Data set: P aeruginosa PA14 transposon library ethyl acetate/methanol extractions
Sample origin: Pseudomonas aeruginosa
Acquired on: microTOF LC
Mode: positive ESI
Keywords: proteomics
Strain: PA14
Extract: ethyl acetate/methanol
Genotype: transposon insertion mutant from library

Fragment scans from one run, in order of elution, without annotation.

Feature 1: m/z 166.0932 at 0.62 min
# MINOR [below 10%]
104.0605	107.0617	108.0533	121.0852
# INTERMEDIATE [10-50%]
91.0567	95.0503	105.0454	118.0660
# DOMINANT [above 50% of base peak]
103.0551	120.0838

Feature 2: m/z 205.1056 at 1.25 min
# MINOR [below 10%]
91.0574	110.0701	128.0489	133.0779	142.0661	143.0765	147.0625	159.0896	188.0664	189.0724
# INTERMEDIATE [10-50%]
115.0568	117.0631	118.0650	130.0691	144.0813	160.0804	170.0590
# DOMINANT [above 50% of base peak]
146.0594

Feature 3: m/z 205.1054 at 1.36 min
# MINOR [below 10%]
78.0002	104.0498	130.0730	145.0847	160.0769
# INTERMEDIATE [10-50%]
115.0581	117.0627	132.0804	133.0888	142.0675	143.0732	144.0811	147.0628	159.0918	170.0602	188.0720
# DOMINANT [above 50% of base peak]
118.0684	146.0607

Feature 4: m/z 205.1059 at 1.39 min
# MINOR [below 10%]
74.0276	116.0610	132.0827	155.0607	181.1300
# INTERMEDIATE [10-50%]
91.0557	115.0564	117.0623	118.0678	130.0695	142.0638	143.0718	144.0822	147.0676	159.0967	160.0868	170.0638
# DOMINANT [above 50% of base peak]
146.0612

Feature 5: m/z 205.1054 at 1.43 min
# MINOR [below 10%]
158.0833	171.0656
# INTERMEDIATE [10-50%]
91.0580	117.0603	119.0697	130.0654	132.0803	144.0804	145.0815	147.0636	159.0922	160.0985	170.0607
# DOMINANT [above 50% of base peak]
115.0554	118.0677	142.0662	143.0726	146.0614

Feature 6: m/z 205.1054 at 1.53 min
# MINOR [below 10%]
145.0814	188.0725	189.0705
# INTERMEDIATE [10-50%]
91.0547	115.0571	116.0598	119.0721	130.0692	132.0801	142.0665	144.0819	147.0600	159.0931	170.0601
# DOMINANT [above 50% of base peak]
117.0607	118.0671	143.0731	146.0598

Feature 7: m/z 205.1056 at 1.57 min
# MINOR [below 10%]
91.0567	103.0573	131.0639	160.0842	188.0714
# INTERMEDIATE [10-50%]
115.0542	117.0582	130.0654	132.0813	142.0661	144.0797	147.0625	159.0929	170.0643
# DOMINANT [above 50% of base peak]
118.0673	143.0719	146.0616

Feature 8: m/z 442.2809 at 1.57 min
# MINOR [below 10%]
146.0517	169.1365	197.1320	229.1483	233.0670	234.0761	237.1776	306.0772	325.1901	329.1909	337.1019	342.1293
# INTERMEDIATE [10-50%]
86.0972	185.1632	213.0865	231.1136	244.1333
# DOMINANT [above 50% of base peak]
230.1155

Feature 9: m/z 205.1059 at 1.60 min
# MINOR [below 10%]
116.0617	119.0675	155.0640	188.0744	189.0728
# INTERMEDIATE [10-50%]
91.0566	115.0584	117.0596	130.0682	132.0811	142.0660	144.0813	147.0614	159.0946	170.0623
# DOMINANT [above 50% of base peak]
118.0672	143.0734	146.0611

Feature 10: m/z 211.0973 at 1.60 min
# INTERMEDIATE [10-50%]
112.1125	169.0789	182.0871	183.0901	196.0658	197.0788	198.0822
# DOMINANT [above 50% of base peak]
168.0660

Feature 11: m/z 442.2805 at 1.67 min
# MINOR [below 10%]
86.0975	133.0621	147.0795	173.1310	185.0916	231.1191
# INTERMEDIATE [10-50%]
185.1662	213.0877	244.1277
# DOMINANT [above 50% of base peak]
230.1137

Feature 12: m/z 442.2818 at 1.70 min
# MINOR [below 10%]
70.0688	86.0987	169.1313	173.1277	233.0712
# INTERMEDIATE [10-50%]
147.0801	185.1656	213.0912	231.1152	244.1277
# DOMINANT [above 50% of base peak]
230.1149

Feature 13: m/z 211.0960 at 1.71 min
# MINOR [below 10%]
83.0613	118.0470	132.0615	137.9862	140.0529	154.0701	155.0607	166.0592	167.0628	177.1037	184.1061	185.0715
# INTERMEDIATE [10-50%]
169.0741	182.0969	183.0927	197.0658
# DOMINANT [above 50% of base peak]
168.0709	196.0618

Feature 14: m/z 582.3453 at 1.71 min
# MINOR [below 10%]
84.0459	180.0764	240.1345	317.6945	325.3635	351.1778	409.6599
# INTERMEDIATE [10-50%]
147.0809	212.1013	216.1397	217.1486	225.1240	343.2372	350.1824	465.2548	467.2542
# DOMINANT [above 50% of base peak]
129.1039	215.1395

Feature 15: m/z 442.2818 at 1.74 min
# MINOR [below 10%]
130.0549	133.0611	227.1026	231.1159	233.0748
# INTERMEDIATE [10-50%]
70.0687	86.0984	147.0796	173.1308	185.1643	213.0897	244.1302
# DOMINANT [above 50% of base peak]
230.1157

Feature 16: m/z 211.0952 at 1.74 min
# MINOR [below 10%]
77.0406	98.0598	128.0635	169.0747	181.0756	182.0842	192.0643	209.0763
# INTERMEDIATE [10-50%]
183.0921	184.0947	196.0640	197.0665
# DOMINANT [above 50% of base peak]
168.0701

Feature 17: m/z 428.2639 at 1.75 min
# MINOR [below 10%]
86.0973	95.0910	116.0677	157.1350	197.1286	213.1698	215.1473	229.1256	282.1970	319.1045	326.1685	375.7771	401.8020
# INTERMEDIATE [10-50%]
130.0552	147.0773	148.0744	227.1044
# DOMINANT [above 50% of base peak]
244.1303

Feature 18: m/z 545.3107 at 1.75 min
# INTERMEDIATE [10-50%]
70.0679	74.0659	144.0637	153.0662	153.1075	166.1001	184.1014	203.1003	213.0929	239.1415	245.0761	298.1776	316.1846	331.1549	367.1655	400.1810
# DOMINANT [above 50% of base peak]
215.1441	230.1167

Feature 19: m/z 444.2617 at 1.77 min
# MINOR [below 10%]
70.0661	86.0998	130.0511	185.1705	231.1174	245.1302
# INTERMEDIATE [10-50%]
147.0780	173.1283	213.0856	227.1035	230.1162
# DOMINANT [above 50% of base peak]
244.1300

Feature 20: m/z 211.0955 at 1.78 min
# MINOR [below 10%]
72.0828	86.0323	110.0702	142.0739	150.0771	155.0753	181.0782	182.0881	184.0876	192.0731	197.0627
# INTERMEDIATE [10-50%]
156.0780	167.0603	169.0654	183.0912	196.0641
# DOMINANT [above 50% of base peak]
168.0695

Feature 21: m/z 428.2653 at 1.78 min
# MINOR [below 10%]
86.1017	197.0339	216.1300	245.1295
# INTERMEDIATE [10-50%]
147.0800	157.1409	227.1046
# DOMINANT [above 50% of base peak]
244.1303

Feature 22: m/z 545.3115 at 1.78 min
# MINOR [below 10%]
271.1605	287.1226
# INTERMEDIATE [10-50%]
119.0839	185.0885	195.0749	199.1009	203.1049	213.0860	216.1498	231.1119	244.1318	245.0861	298.1785	314.1301	331.1558
# DOMINANT [above 50% of base peak]
215.1415	230.1120	316.1878

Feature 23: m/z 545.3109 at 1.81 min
# MINOR [below 10%]
70.0691	74.0619	86.0974	195.0761	202.1178	214.0933	231.1169	244.1308	264.1405	298.1764	314.1366
# INTERMEDIATE [10-50%]
119.0852	199.1068	216.1396	316.1884	331.1612
# DOMINANT [above 50% of base peak]
215.1398	230.1131

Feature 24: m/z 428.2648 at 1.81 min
# MINOR [below 10%]
70.0655	130.0488	148.0719	157.1344	199.1128	217.1247	227.1065	245.1316	314.1710
# INTERMEDIATE [10-50%]
86.0974
# DOMINANT [above 50% of base peak]
147.0784	244.1293

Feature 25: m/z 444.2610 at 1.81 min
# MINOR [below 10%]
110.0704	183.1169	213.1533	231.1021	245.1313	327.1665	357.2069
# INTERMEDIATE [10-50%]
70.0649	86.0974	130.0536	147.0823	169.1359	197.1298	198.1310	227.1038	230.1121
# DOMINANT [above 50% of base peak]
173.1303	244.1316

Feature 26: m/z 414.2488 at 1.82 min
# MINOR [below 10%]
70.0655	71.0692	72.0801	141.1033	142.0740	144.1219	148.0675	171.1363	204.1384	227.1123	228.1109	355.0898
# INTERMEDIATE [10-50%]
143.1212	147.0765	214.1230	245.1262
# DOMINANT [above 50% of base peak]
213.1258	244.1310

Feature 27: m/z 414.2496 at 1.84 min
# MINOR [below 10%]
70.0685	130.0535	148.0787	168.0779	245.1324
# INTERMEDIATE [10-50%]
86.0975	143.1193	147.0780	213.1247	227.1031
# DOMINANT [above 50% of base peak]
244.1308

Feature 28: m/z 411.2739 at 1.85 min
# MINOR [below 10%]
86.0986	116.0707	130.0509	143.1202	169.1372	183.0814	241.0917	248.1497	397.9791
# INTERMEDIATE [10-50%]
147.0770	227.1130
# DOMINANT [above 50% of base peak]
213.1234	244.1305

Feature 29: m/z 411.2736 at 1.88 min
# MINOR [below 10%]
70.0671	72.0830	116.0716	143.1142	147.0789	335.0937
# INTERMEDIATE [10-50%]
171.1483	214.1270	244.1326
# DOMINANT [above 50% of base peak]
213.1247

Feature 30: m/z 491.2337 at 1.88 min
# MINOR [below 10%]
197.1331
# INTERMEDIATE [10-50%]
70.0682	126.0545	154.0468	171.0775	183.0509	183.1509	215.1382	217.1326	230.1586	244.1332	245.1368	246.0375	263.0674	341.1830	342.1965
# DOMINANT [above 50% of base peak]
182.0451	229.1544

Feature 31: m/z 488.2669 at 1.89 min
# INTERMEDIATE [10-50%]
70.0661	120.0786	147.0770	154.0495	164.0312	181.1001	182.0455	215.1419	217.1375	227.1061	230.1515	245.1264	246.0477	250.1218	342.1823
# DOMINANT [above 50% of base peak]
229.1556	244.1329	341.1827

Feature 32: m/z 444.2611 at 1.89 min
# MINOR [below 10%]
148.0876	174.1308	180.0939	185.1620	196.0606	206.9718	213.1165	217.1279	224.1024
# INTERMEDIATE [10-50%]
130.0479	147.0768	149.0798	173.1307	227.1012	228.1175	230.1153	231.1028
# DOMINANT [above 50% of base peak]
244.1304

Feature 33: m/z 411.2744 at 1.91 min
# MINOR [below 10%]
72.0834	116.0731
# INTERMEDIATE [10-50%]
171.1499	214.1234
# DOMINANT [above 50% of base peak]
213.1247

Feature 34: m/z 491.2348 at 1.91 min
# MINOR [below 10%]
153.0661	164.0341	230.1542	325.1567
# INTERMEDIATE [10-50%]
70.0676	120.0861	148.0603	171.0782	215.1408	217.1322	221.0627	244.1344	245.1311	246.0481	263.0750	341.1834
# DOMINANT [above 50% of base peak]
182.0434	229.1548

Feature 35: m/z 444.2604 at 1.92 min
# MINOR [below 10%]
86.1000	102.0508	113.0730	129.1045	169.1392	185.1022	209.0951	228.0986	231.1046
# INTERMEDIATE [10-50%]
72.0829	147.0759	157.1305	173.1259	227.1034	230.1053	245.1284	246.1154
# DOMINANT [above 50% of base peak]
244.1276

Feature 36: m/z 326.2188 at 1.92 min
# MINOR [below 10%]
84.0810	86.1008	102.0572	112.0857	166.1004	177.0359	268.1361	273.1378
# INTERMEDIATE [10-50%]
70.0694	72.0829	116.0700	130.0582	183.1454	185.1701	211.1092	214.1312	272.1436
# DOMINANT [above 50% of base peak]
213.1252

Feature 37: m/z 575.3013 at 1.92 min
# INTERMEDIATE [10-50%]
120.0828	198.1273	213.1310	216.0989	218.1342	226.1141	229.1290	231.1118	244.1367	247.1264	268.0912	323.1685	385.1894	429.2079
# DOMINANT [above 50% of base peak]
217.1309	245.1273	331.1601	428.2143

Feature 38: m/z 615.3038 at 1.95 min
# MINOR [below 10%]
84.0810	209.0923	222.1253	248.1165	249.1116	351.1676	358.1393	370.1783	466.2342
# INTERMEDIATE [10-50%]
129.1038	150.0591	240.1326	369.1750
# DOMINANT [above 50% of base peak]
247.1120

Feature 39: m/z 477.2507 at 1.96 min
# MINOR [below 10%]
120.0775	141.0728	166.0918	168.0643	183.1092	217.1164	231.0879	338.1680
# INTERMEDIATE [10-50%]
70.0679	150.0538	151.0643	157.0980	181.0930	214.0554	230.1534	249.0921	378.1266
# DOMINANT [above 50% of base peak]
229.1568

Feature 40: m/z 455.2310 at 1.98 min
# MINOR [below 10%]
130.0549	144.0791	147.0861	157.1311	193.0640	195.0818	197.1026	216.1367	226.1484	230.1148	241.0814	253.1241	292.1251	341.2583	342.1420
# INTERMEDIATE [10-50%]
70.0680	213.0861
# DOMINANT [above 50% of base peak]
215.1408

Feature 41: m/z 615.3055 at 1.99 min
# INTERMEDIATE [10-50%]
84.0809	132.1054	209.0857	213.0901	215.1381	222.1215	229.1416	230.1167	240.1102	241.0814	248.1173	254.1494	258.1073	351.1657	368.1645	369.1704	386.1655
# DOMINANT [above 50% of base peak]
247.1140

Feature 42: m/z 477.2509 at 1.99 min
# MINOR [below 10%]
85.0891	199.1243	266.1253
# INTERMEDIATE [10-50%]
150.0552	157.1010	168.0611	171.1156	181.0932	185.0949	214.0582	215.1436	217.0777	230.1477	237.1255	249.0912	378.1286
# DOMINANT [above 50% of base peak]
151.0638	229.1539

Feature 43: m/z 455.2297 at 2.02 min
# MINOR [below 10%]
84.0460	129.0665	195.0748	197.1388	209.1005	227.0989	230.1153	292.1256
# INTERMEDIATE [10-50%]
167.0815	169.1370	216.1476	245.1148
# DOMINANT [above 50% of base peak]
215.1427

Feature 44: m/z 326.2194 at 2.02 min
# MINOR [below 10%]
72.0745	118.1580	193.0910	204.0569	212.1201	215.1362	229.1536	272.1370	272.8539	280.1137
# INTERMEDIATE [10-50%]
70.0668	86.0966	116.0737	183.1518	184.1538	214.1250
# DOMINANT [above 50% of base peak]
185.1677	213.1238

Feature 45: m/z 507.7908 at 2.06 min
# INTERMEDIATE [10-50%]
70.0668	110.0757	155.0948	199.1104	213.1217	218.1275	227.1127	235.1238	266.1217	302.1661	314.1704	327.1584	345.1671	346.1489	473.2255	474.2082	475.2205
# DOMINANT [above 50% of base peak]
217.1191

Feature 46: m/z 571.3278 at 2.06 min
# MINOR [below 10%]
197.1298	231.1198	329.1828
# INTERMEDIATE [10-50%]
213.0868	215.1403	243.1367
# DOMINANT [above 50% of base peak]
230.1155

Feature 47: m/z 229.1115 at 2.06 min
# MINOR [below 10%]
85.0893	114.0513	129.0975	153.0910	156.0866	158.0997	159.0629	170.0588	172.0595	184.0674	198.0828	212.0460	214.0276	215.1200	227.0897
# INTERMEDIATE [10-50%]
125.0710	182.1000
# DOMINANT [above 50% of base peak]
181.0987

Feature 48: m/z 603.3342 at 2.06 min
# MINOR [below 10%]
227.1023	360.1916	361.1929	407.1867	504.2511
# INTERMEDIATE [10-50%]
136.0782	147.0798	169.1337	197.1295	233.1273	245.1316	261.1233
# DOMINANT [above 50% of base peak]
244.1285

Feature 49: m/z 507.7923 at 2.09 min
# INTERMEDIATE [10-50%]
110.0735	155.0950	181.0983	191.0846	208.1094	218.1216	235.1189	237.1210	328.1830	345.1717	346.1584	363.1793	473.2301	474.2183	491.2377
# DOMINANT [above 50% of base peak]
217.1203	266.1282	314.1719

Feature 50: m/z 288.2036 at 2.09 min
# MINOR [below 10%]
87.1001	93.0514	110.0745	111.0760	112.0892	120.0850	140.0833	143.1171	147.0787	183.0915	186.0617	201.1175
# INTERMEDIATE [10-50%]
72.0858	118.0902	129.1065	175.1148	215.1424
# DOMINANT [above 50% of base peak]
86.0990

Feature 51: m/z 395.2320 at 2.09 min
# INTERMEDIATE [10-50%]
86.0976	98.0601	110.0737	111.0721	156.1007	176.0843	181.0988	182.0848	221.1019	249.1015	250.0944	322.1811	339.1956	346.1514	363.1837
# DOMINANT [above 50% of base peak]
155.0953	217.1207	266.1250

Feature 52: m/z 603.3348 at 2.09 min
# MINOR [below 10%]
136.0754	233.1339	261.1280	407.1924	504.2399
# INTERMEDIATE [10-50%]
147.0775	169.1337	197.1301	245.1345
# DOMINANT [above 50% of base peak]
244.1318

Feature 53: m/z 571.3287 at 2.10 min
# MINOR [below 10%]
70.0662	133.0598	197.1296	216.1470	244.1414	314.1674	323.1720	331.1594	422.2311	428.2115	468.4745
# INTERMEDIATE [10-50%]
213.0885	215.1416	243.1340	329.1798
# DOMINANT [above 50% of base peak]
230.1152

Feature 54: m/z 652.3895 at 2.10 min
# MINOR [below 10%]
181.0961	195.1111	199.1071	209.1006	211.1488	226.1194	276.1720	321.1862	340.2036	436.2519	635.3520
# INTERMEDIATE [10-50%]
208.1116	217.1189	315.1792	322.1786	339.2016	634.3602
# DOMINANT [above 50% of base peak]
314.1739

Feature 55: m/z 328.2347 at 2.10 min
# INTERMEDIATE [10-50%]
70.0655	72.0854	84.0473	86.0981	116.0751	139.1344	158.0837	184.1480	199.1068	208.1109	209.0943	213.1258	215.1471	222.1731	230.1575	326.1350
# DOMINANT [above 50% of base peak]
183.1494	229.1543

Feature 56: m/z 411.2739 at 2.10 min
# MINOR [below 10%]
70.0628	129.1047	178.1319	181.0982	199.1518	237.0905	245.0969	254.1334	265.0560	328.1641	357.2439	386.0287
# INTERMEDIATE [10-50%]
110.0773	116.0747	153.1068	171.1526	214.1301
# DOMINANT [above 50% of base peak]
213.1230

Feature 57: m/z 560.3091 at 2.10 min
# MINOR [below 10%]
140.0724	158.0837	211.1473	232.1031	344.1830	360.1923
# INTERMEDIATE [10-50%]
203.1034	218.1239	245.1151
# DOMINANT [above 50% of base peak]
217.1212	231.0998

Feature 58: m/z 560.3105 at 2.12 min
# MINOR [below 10%]
218.1232	232.0985	245.1201
# INTERMEDIATE [10-50%]
203.1035	231.0974
# DOMINANT [above 50% of base peak]
217.1190

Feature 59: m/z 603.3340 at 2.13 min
# MINOR [below 10%]
136.0746	227.1058	228.1022	261.1269	314.1863	342.1797	360.1852	407.1951	457.2447	489.2380	504.2471
# INTERMEDIATE [10-50%]
147.0791	169.1353	197.1339	233.1308	245.1338
# DOMINANT [above 50% of base peak]
244.1311

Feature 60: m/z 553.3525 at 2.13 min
# MINOR [below 10%]
70.0678	86.0975	130.0512	197.1276	201.1242	213.1006	227.1055	230.1131	245.1284	292.1998	310.2102	327.1735	553.3467
# INTERMEDIATE [10-50%]
147.0794	183.1504	211.1437	212.1059
# DOMINANT [above 50% of base peak]
244.1301

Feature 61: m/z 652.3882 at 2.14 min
# MINOR [below 10%]
183.1516	195.1065	199.1066	201.1263	276.1732	322.1816	323.1944	353.1471	419.2271	427.2518
# INTERMEDIATE [10-50%]
208.1108	209.0913	217.1206	226.1225	315.1758	321.1953	339.2090
# DOMINANT [above 50% of base peak]
314.1721

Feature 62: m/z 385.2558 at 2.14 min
# MINOR [below 10%]
127.0416	129.0973	169.1339	182.0922	211.0963	231.1702	259.1379
# INTERMEDIATE [10-50%]
86.0975	127.0922	155.0864	173.0945	216.1420	237.1196	245.1664	255.1363	266.1294	272.1653
# DOMINANT [above 50% of base peak]
215.1408

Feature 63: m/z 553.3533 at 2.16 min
# MINOR [below 10%]
245.1302
# INTERMEDIATE [10-50%]
147.0788	183.1479	211.1452
# DOMINANT [above 50% of base peak]
244.1307

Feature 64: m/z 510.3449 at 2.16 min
# MINOR [below 10%]
116.0764	169.1390	191.0777	207.1249	218.1240	345.1687	346.1529	363.1860	473.2255	491.2379
# INTERMEDIATE [10-50%]
110.0725	171.1506	199.1452	214.1299	217.1178	266.1251	314.1754
# DOMINANT [above 50% of base peak]
213.1245

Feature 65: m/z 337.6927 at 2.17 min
# MINOR [below 10%]
95.0849	98.0626	143.1204	153.0669	239.1160	269.0760
# INTERMEDIATE [10-50%]
70.0680	130.0502	136.0815	144.1250	145.1215	147.0787	227.1046	234.1324	245.1306	261.1253
# DOMINANT [above 50% of base peak]
233.1297	244.1307

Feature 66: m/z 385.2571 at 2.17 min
# MINOR [below 10%]
122.0624	137.0742	237.1488	266.1223
# INTERMEDIATE [10-50%]
70.0671	86.0974	110.0726	127.0887	155.0830	171.1099	183.1514	211.1389	216.1448	226.1532	249.1015	255.1359	272.1646
# DOMINANT [above 50% of base peak]
215.1394

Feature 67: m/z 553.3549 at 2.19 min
# MINOR [below 10%]
227.1036	245.1328
# INTERMEDIATE [10-50%]
147.0780	183.1502	211.1455
# DOMINANT [above 50% of base peak]
244.1322

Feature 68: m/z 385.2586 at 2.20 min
# MINOR [below 10%]
86.0993	110.0732	147.1097	169.1385	183.1491	211.1412	221.1068	226.1646	255.1366	300.1420
# INTERMEDIATE [10-50%]
70.0652	127.0882	155.0842	216.1430	272.1609
# DOMINANT [above 50% of base peak]
215.1423

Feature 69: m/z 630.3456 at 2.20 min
# MINOR [below 10%]
186.1298	240.1370	369.1951	387.1938	392.2070	415.2189	484.2505
# INTERMEDIATE [10-50%]
147.0796	245.1329	391.1988
# DOMINANT [above 50% of base peak]
244.1323

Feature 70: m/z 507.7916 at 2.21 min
# INTERMEDIATE [10-50%]
138.1064	183.1088	191.0809	199.1430	209.0919	214.1302	261.0862	263.1384	274.1295	286.1414	314.1720	315.1801	345.1709	381.1850	474.2338	491.2288
# DOMINANT [above 50% of base peak]
213.1275	217.1223

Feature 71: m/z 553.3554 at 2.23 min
# MINOR [below 10%]
245.1322
# INTERMEDIATE [10-50%]
147.0784	183.1506	211.1458
# DOMINANT [above 50% of base peak]
244.1319

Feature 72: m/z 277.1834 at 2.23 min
# INTERMEDIATE [10-50%]
70.0678	84.0479	86.0972	101.0791	115.0885	126.0597	130.0521	147.0775	170.1343	184.1569	197.1327	212.1450	227.1036	244.1312	264.2030
# DOMINANT [above 50% of base peak]
169.1326	183.1521	211.1479

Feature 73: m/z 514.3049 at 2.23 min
# INTERMEDIATE [10-50%]
116.0752	155.0822	159.0777	169.1294	187.0748	197.1302	213.1225	214.1305	243.1356	254.1498	256.1352	285.1308	302.1365	397.2068	401.2060	416.2221
# DOMINANT [above 50% of base peak]
284.1268	415.2205

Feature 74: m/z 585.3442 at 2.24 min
# INTERMEDIATE [10-50%]
86.0993	115.0885	183.1158	199.1159	225.1291	226.1179	228.1093	229.1196	242.1537	244.1287	325.1964	326.1684	338.1465	345.1866	355.1667	486.2664
# DOMINANT [above 50% of base peak]
227.1050	344.1841
